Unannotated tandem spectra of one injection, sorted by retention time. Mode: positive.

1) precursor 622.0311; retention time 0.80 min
++++ [> 70 %]	622.026
++ [10–30 %]	477.986
+ [≤ 10 %]	164.918 164.962 168.970 212.919 229.122 229.915 232.931 233.911 245.931 246.919 252.929 269.824 269.931 269.954 331.954 349.966 351.956 353.974 370.936 371.978 372.950 373.963 393.974 413.978 415.938 415.972 434.714 455.984 457.985 478.980 501.958 540.003 558.010 615.085

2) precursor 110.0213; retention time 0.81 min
++++ [> 70 %]	98.513
+++ [30–70 %]	89.505 110.021
++ [10–30 %]	82.996
+ [≤ 10 %]	99.336

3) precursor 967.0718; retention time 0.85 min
++++ [> 70 %]	922.009
++ [10–30 %]	677.979 923.007
+ [≤ 10 %]	238.958 789.984 924.000

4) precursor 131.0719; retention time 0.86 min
++++ [> 70 %]	113.963
+++ [30–70 %]	113.062
++ [10–30 %]	131.074

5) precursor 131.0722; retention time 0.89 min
++++ [> 70 %]	113.060 131.069
+++ [30–70 %]	85.066 113.965

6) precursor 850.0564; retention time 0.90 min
++++ [> 70 %]	807.998
++ [10–30 %]	226.911 359.936 693.986 809.005 850.044
+ [≤ 10 %]	228.119 228.905 469.952 476.984 477.766 477.928 610.836 662.343 664.807 675.942 780.773 809.876 810.005

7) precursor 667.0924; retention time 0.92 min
++++ [> 70 %]	622.028
++ [10–30 %]	540.003 623.030
+ [≤ 10 %]	167.933 191.963 228.125 327.928 351.932 455.989 475.993

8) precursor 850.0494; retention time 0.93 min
++++ [> 70 %]	808.005
+++ [30–70 %]	850.046
++ [10–30 %]	278.937 317.946 339.963 360.800 534.695 563.990 567.935 600.991 655.991 808.241 808.989
+ [≤ 10 %]	300.831 592.648 632.930 636.728 676.859 678.828 696.021 787.988 791.108

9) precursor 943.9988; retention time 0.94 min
++++ [> 70 %]	943.995
++ [10–30 %]	393.287 506.774 582.896 698.753 726.620 912.013
+ [≤ 10 %]	512.159 902.965 942.491

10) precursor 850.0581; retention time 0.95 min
++++ [> 70 %]	807.998
+++ [30–70 %]	809.000 850.052
++ [10–30 %]	227.914 228.125 247.930 299.920 327.977 431.940 500.038 675.984 810.007
+ [≤ 10 %]	414.758 495.171 676.971 726.771 808.171 809.727 815.564

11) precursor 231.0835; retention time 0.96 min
++++ [> 70 %]	231.083
++ [10–30 %]	86.096 186.991

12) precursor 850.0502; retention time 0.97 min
++++ [> 70 %]	808.005
+++ [30–70 %]	808.998
++ [10–30 %]	344.881 451.899 451.954 471.956 506.999 524.948 558.564 563.963 631.877 741.281 808.217 813.032 850.050
+ [≤ 10 %]	238.958 675.975 704.588 810.041

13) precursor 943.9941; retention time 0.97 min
++++ [> 70 %]	943.997
++ [10–30 %]	328.952 729.977 768.887 922.001

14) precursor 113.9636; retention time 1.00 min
++++ [> 70 %]	113.025
+++ [30–70 %]	113.963 114.073 114.090
++ [10–30 %]	113.046

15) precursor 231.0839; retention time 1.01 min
++++ [> 70 %]	231.082
++ [10–30 %]	130.991 135.050 167.944 218.967
+ [≤ 10 %]	98.963 214.022

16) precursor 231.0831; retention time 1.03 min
++++ [> 70 %]	231.085
++ [10–30 %]	154.972 188.957 213.121
+ [≤ 10 %]	155.104 157.048 208.972

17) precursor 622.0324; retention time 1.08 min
++++ [> 70 %]	622.030
++ [10–30 %]	540.007
+ [≤ 10 %]	166.958 228.906 229.917 245.911 246.918 267.024 269.934 270.925 270.940 274.938 279.936 287.949 289.939 292.012 311.945 312.935 331.006 332.936 333.944 334.945 351.962 373.960 394.971 413.971 414.988 415.968 433.987 437.980 455.991 475.985 477.988 478.982 494.026 558.022

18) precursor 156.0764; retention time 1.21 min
++++ [> 70 %]	156.079
+++ [30–70 %]	111.963
++ [10–30 %]	97.065

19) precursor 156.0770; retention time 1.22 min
++++ [> 70 %]	139.968

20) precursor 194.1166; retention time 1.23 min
++++ [> 70 %]	194.119
++ [10–30 %]	146.972
+ [≤ 10 %]	188.925

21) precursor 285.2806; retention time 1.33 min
++++ [> 70 %]	285.278
++ [10–30 %]	142.937 151.146 239.154
+ [≤ 10 %]	268.708

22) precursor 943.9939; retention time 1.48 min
++++ [> 70 %]	944.002
++ [10–30 %]	412.953 490.673 526.877 665.729 809.095 822.949
+ [≤ 10 %]	296.066 624.584

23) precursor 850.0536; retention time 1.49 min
++++ [> 70 %]	808.011
+++ [30–70 %]	411.949 543.969 850.057
++ [10–30 %]	228.118 237.974 252.037 259.953 317.940 319.929 354.990 436.935 451.978 636.018 675.977 676.990 807.958 808.981 847.282
+ [≤ 10 %]	351.920 583.978 584.818

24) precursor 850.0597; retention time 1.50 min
++++ [> 70 %]	807.997
++ [10–30 %]	228.114 391.990 476.713 493.936 523.948 544.014 721.840 743.130 807.940 808.728 809.008 810.026
+ [≤ 10 %]	451.946 462.749 552.692 605.976 651.754 655.957 705.983 810.981 817.613

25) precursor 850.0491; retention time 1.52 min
++++ [> 70 %]	807.994
+++ [30–70 %]	675.971 850.051
++ [10–30 %]	248.924 359.957 529.021 629.663 636.014 679.847 682.750 686.718 746.752 808.995 810.025 810.941
+ [≤ 10 %]	336.728 415.035 471.960 504.676 600.808 838.869

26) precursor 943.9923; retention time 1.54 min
++++ [> 70 %]	943.988
++ [10–30 %]	320.731 536.065
+ [≤ 10 %]	376.040 586.672 677.363 745.857 813.815 918.510

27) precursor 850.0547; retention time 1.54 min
++++ [> 70 %]	808.007
++ [10–30 %]	228.114 320.928 434.913 523.933 583.959 726.252 809.913 850.043
+ [≤ 10 %]	250.911 571.740 670.782 675.973 809.007 810.057

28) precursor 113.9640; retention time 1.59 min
++++ [> 70 %]	90.937

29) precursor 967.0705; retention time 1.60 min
++++ [> 70 %]	922.011
++ [10–30 %]	789.986 923.018
+ [≤ 10 %]	677.976 924.008

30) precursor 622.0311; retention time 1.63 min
++++ [> 70 %]	622.033
++ [10–30 %]	539.999
+ [≤ 10 %]	165.012 183.112 202.978 227.926 227.962 228.120 232.997 243.978 254.921 269.932 274.937 289.943 290.988 291.934 292.921 309.956 310.935 310.960 327.955 331.948 371.960 392.043 393.971 411.981 413.984 414.966 415.974 434.967 475.997 476.915 478.005 525.706 539.928 558.019

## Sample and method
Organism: Homo sapiens
Instrument: maXis
Preparation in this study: Skin swab extracts analysed by LC-MS/MS on a maXis qTOF instrument.
Run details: material: skin swab extract
Study: skin swabs
